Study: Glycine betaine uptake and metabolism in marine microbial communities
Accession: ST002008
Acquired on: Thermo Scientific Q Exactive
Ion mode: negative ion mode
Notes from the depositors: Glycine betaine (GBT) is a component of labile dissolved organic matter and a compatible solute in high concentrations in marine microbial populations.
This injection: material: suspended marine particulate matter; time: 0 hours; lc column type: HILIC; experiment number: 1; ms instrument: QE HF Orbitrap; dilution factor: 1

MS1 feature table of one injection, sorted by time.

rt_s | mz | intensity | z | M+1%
5 | 152.0455 | 1.1e6 | - | -
5 | 94.0286 | 9.4e5 | - | -
5 | 72.9918 | 9.1e5 | - | -
5 | 138.0297 | 8.5e5 | - | -
5 | 140.0454 | 7.3e5 | - | -
5 | 114.0184 | 6.5e5 | - | -
5 | 84.0190 | 6.2e5 | - | -
5 | 183.0668 | 6.1e5 | - | -
5 | 169.0510 | 5.9e5 | - | -
5 | 185.0824 | 5.9e5 | - | -
5 | 74.0234 | 5.8e5 | - | -
5 | 143.0351 | 5.8e5 | - | -
5 | 155.0353 | 5.4e5 | - | -
5 | 110.0235 | 5.3e5 | - | -
5 | 164.0819 | 4.7e5 | - | -
5 | 97.0030 | 4.3e5 | - | -
5 | 154.0613 | 3.8e5 | - | -
5 | 112.0391 | 3.7e5 | - | -
5 | 100.0027 | 3.7e5 | - | -
5 | 85.0031 | 3.7e5 | - | -
5 | 84.0078 | 3.3e5 | - | -
5 | 141.0192 | 2.8e5 | - | -
5 | 119.0477 | 1.6e5 | - | -
5 | 112.0140 | 1.4e5 | - | -
7 | 96.9588 | 1.0e6 | - | -
7 | 160.8917 | 6.1e5 | - | -
7 | 88.0391 | 5.7e5 | - | -
7 | 96.9685 | 4.5e5 | - | -
7 | 115.0024 | 4.5e5 | - | -
8 | 88.0027 | 3.4e5 | - | -
8 | 187.0978 | 1.1e5 | - | -
9 | 173.0824 | 9.1e5 | - | -
9 | 123.0664 | 6.4e5 | - | -
9 | 112.9980 | 4.5e5 | - | -
9 | 188.0934 | 3.0e5 | - | -
9 | 107.0368 | 2.5e5 | - | -
10 | 61.0167 | 7.8e5 | - | -
10 | 162.0775 | 5.8e5 | - | -
10 | 72.0078 | 4.3e5 | - | -
10 | 61.0266 | 2.4e5 | - | -
